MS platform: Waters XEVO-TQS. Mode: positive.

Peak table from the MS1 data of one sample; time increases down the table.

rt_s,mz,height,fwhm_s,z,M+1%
1009,394.988,6.2e6,9,-,-
1009,449.264,5.9e6,34,-,-
1009,395.116,5.7e6,48,-,-
1010,351.016,9.8e6,40,-,-
1010,335.015,8.9e6,80,-,-
1010,351.144,8.3e6,47,-,-
1010,415.469,8.2e6,72,-,-
1010,446.064,7.3e6,53,-,-
1010,446.128,6.9e6,53,-,-
1011,351.080,8.6e6,55,-,-
1011,540.471,8.2e6,24,-,-
1011,424.942,8.2e6,28,-,-
1011,353.192,6.6e6,6,-,-
1011,395.052,6.6e6,10,-,-
1011,167.129,6.5e6,8,-,-
1011,351.336,6.4e6,31,-,-
1011,180.954,5.0e6,10,-,-
1012,554.296,8.3e6,22,-,-
1012,335.079,8.1e6,81,-,-
1012,424.686,6.9e6,16,-,-
1012,416.237,6.5e6,5,-,-
1012,367.273,5.7e6,8,-,-
1013,292.579,7.2e6,9,-,-
1013,496.372,7.1e6,13,-,-
1013,181.595,7.0e6,130,-,-
1013,424.750,6.9e6,22,-,-
1013,368.297,6.7e6,5,-,-
1013,135.959,6.6e6,9,-,-
1013,366.697,6.6e6,14,-,-
1013,88.787,6.6e6,67,-,-
1013,319.014,6.5e6,18,-,-
1013,425.262,6.0e6,10,-,-
1014,350.888,1.0e7,48,-,-
1014,406.765,8.2e6,43,-,-
1014,466.993,7.5e6,46,-,-
1014,88.915,7.2e6,22,-,-
1015,414.893,1.1e7,79,-,-
1015,425.198,8.9e6,33,-,-
1015,350.952,8.8e6,56,-,-
1015,182.427,8.3e6,106,-,-
1015,415.853,8.2e6,9,-,-
1015,121.046,7.1e6,13,-,-
1015,80.850,7.1e6,42,-,-
1015,440.751,6.9e6,5,-,-
1015,80.658,5.8e6,31,-,-
1015,110.805,5.7e6,5,-,-
1015,352.744,5.5e6,8,-,-
1016,414.829,1.0e7,86,-,-
1016,424.878,8.1e6,22,-,-
1016,425.134,7.8e6,29,-,-
1016,414.637,7.5e6,47,-,-
1016,449.136,6.9e6,25,-,-
1016,318.950,6.7e6,10,-,-
1016,415.981,6.6e6,14,-,-
1016,540.663,6.5e6,7,-,-
1016,109.077,5.6e6,12,-,-
1017,406.637,7.5e6,11,-,-
1017,467.057,6.8e6,59,-,-
1017,111.189,6.0e6,9,-,-
1018,82.643,8.3e6,12,-,-
1018,80.914,7.9e6,23,-,-
1018,495.924,7.7e6,29,-,-
1018,440.687,7.3e6,14,-,-
1018,89.043,7.0e6,114,-,-
1018,407.341,6.9e6,12,-,-
1018,125.078,6.9e6,22,-,-
1019,540.151,1.1e7,83,-,-
1019,182.363,9.8e6,151,-,-
1019,554.168,8.1e6,201,-,-
1019,82.963,6.8e6,21,-,-
1019,255.200,6.2e6,8,-,-
1019,532.279,6.2e6,7,-,-
1020,425.006,8.0e6,29,-,-
1020,334.887,7.6e6,97,-,-
1020,334.695,6.9e6,80,-,-
1020,496.244,6.8e6,42,-,-
1020,138.711,6.2e6,8,-,-
1021,351.208,7.9e6,32,-,-
1021,496.180,7.4e6,8,-,-
1021,167.065,7.1e6,17,-,-
1021,394.924,6.9e6,9,-,-
1022,406.893,9.9e6,68,-,-
1022,83.091,8.3e6,20,-,-
1022,136.215,7.7e6,11,-,-
1022,441.007,7.7e6,16,-,-
1022,138.967,7.5e6,36,-,-
1022,139.095,7.4e6,14,-,-
1022,254.880,6.7e6,15,-,-
1022,120.662,6.7e6,26,-,-
1022,167.001,6.7e6,17,-,-
1022,466.865,6.2e6,6,-,-
1023,540.215,9.2e6,71,-,-
1023,374.826,8.6e6,26,-,-
1023,374.890,8.5e6,34,-,-
1023,135.639,8.3e6,6,-,-
1023,425.070,7.7e6,46,-,-
1023,375.338,7.4e6,11,-,-
1023,352.808,7.2e6,14,-,-
1023,496.116,6.4e6,10,-,-
1024,181.723,9.5e6,177,-,-
1024,181.659,9.2e6,170,-,-
1024,325.478,9.1e6,29,-,-
1024,147.032,8.8e6,14,-,-
1024,354.984,7.8e6,9,-,-
1024,176.922,7.6e6,5,-,-
1025,392.683,1.0e7,95,-,-
1025,553.528,9.6e6,166,-,-
1025,406.701,7.6e6,25,-,-
1025,554.296,7.6e6,10,-,-
1025,399.724,7.2e6,23,-,-
1025,285.475,7.2e6,80,-,-
1025,441.327,6.6e6,6,-,-
1026,540.343,1.1e7,104,-,-
1026,375.274,8.9e6,31,-,-
1026,110.933,7.4e6,23,-,-
1026,194.780,7.1e6,9,-,-
1026,110.869,6.6e6,16,-,-
1027,553.400,1.1e7,65,-,-
1027,333.415,8.8e6,51,-,-
1027,563.321,8.1e6,6,-,-
1027,354.856,8.1e6,13,-,-
1027,91.283,8.0e6,9,-,-
1027,89.171,7.4e6,25,-,-
1027,70.802,6.0e6,7,-,-
1028,407.149,9.7e6,51,-,-
1028,406.957,9.5e6,53,-,-
1028,136.151,8.7e6,31,-,-
1028,531.703,8.6e6,13,-,-
1029,375.146,9.3e6,46,-,-
1029,554.104,9.1e6,62,-,-
1029,375.018,8.4e6,43,-,-
1029,395.052,7.7e6,13,-,-
1029,124.822,6.9e6,11,-,-
1029,167.001,6.8e6,6,-,-
1029,70.930,6.7e6,11,-,-
1029,177.178,6.6e6,8,-,-
1030,407.021,9.7e6,57,-,-
1030,406.829,9.2e6,62,-,-
1030,292.579,8.4e6,9,-,-
1030,255.264,7.9e6,7,-,-
1030,400.428,7.1e6,8,-,-
1030,95.252,6.7e6,13,-,-
1031,136.087,9.4e6,45,-,-
1031,400.364,8.8e6,46,-,-
1031,120.598,7.6e6,15,-,-
1031,352.680,7.2e6,6,-,-
1031,135.575,7.1e6,8,-,-
1032,374.634,1.0e7,66,-,-
1032,540.087,1.0e7,177,-,-
1033,553.464,1.0e7,209,-,-
1033,195.036,8.8e6,102,-,-
1033,561.593,8.3e6,9,-,-
1033,375.338,8.2e6,13,-,-
1033,375.210,7.8e6,14,-,-
1033,304.164,7.3e6,6,-,-
1033,82.835,7.2e6,36,-,-
1033,177.114,7.2e6,18,-,-
1033,442.159,6.8e6,7,-,-
1033,153.240,6.2e6,9,-,-
1034,554.040,9.9e6,69,-,-
1034,89.107,8.1e6,9,-,-
1035,553.272,8.9e6,215,-,-
1035,531.767,8.4e6,11,-,-
1035,497.908,7.6e6,14,-,-
1035,124.950,7.6e6,14,-,-
1035,111.189,6.8e6,12,-,-
1035,108.757,6.4e6,6,-,-
1036,399.916,9.6e6,60,-,-
1036,400.172,9.6e6,64,-,-
1036,325.414,9.4e6,68,-,-
1036,145.048,8.7e6,17,-,-
1036,122.966,8.2e6,19,-,-
1036,88.851,7.8e6,18,-,-
1036,108.885,7.3e6,13,-,-
1036,496.308,6.7e6,24,-,-
1037,325.094,1.1e7,119,-,-
1037,374.954,1.0e7,35,-,-
1037,136.023,9.3e6,53,-,-
1037,428.270,9.0e6,75,-,-
1037,400.300,8.8e6,49,-,-
1037,135.831,8.7e6,51,-,-
1037,323.622,8.6e6,37,-,-
1037,325.478,8.3e6,26,-,-
1037,354.920,6.9e6,8,-,-
1038,254.944,8.5e6,44,-,-
1038,407.277,8.2e6,41,-,-
1038,135.127,8.1e6,6,-,-
1038,134.999,8.0e6,10,-,-
1038,96.852,7.1e6,9,-,-
1038,425.134,6.2e6,7,-,-
1039,134.807,9.7e6,12,-,-
1039,553.336,9.3e6,194,-,-
1039,135.703,8.3e6,40,-,-
1039,135.767,8.2e6,31,-,-
1039,255.200,8.2e6,21,-,-
1039,496.052,8.0e6,7,-,-
1039,553.208,7.9e6,9,-,-
1039,70.994,7.9e6,12,-,-
1039,125.014,7.2e6,10,-,-
1040,195.228,9.5e6,34,-,-
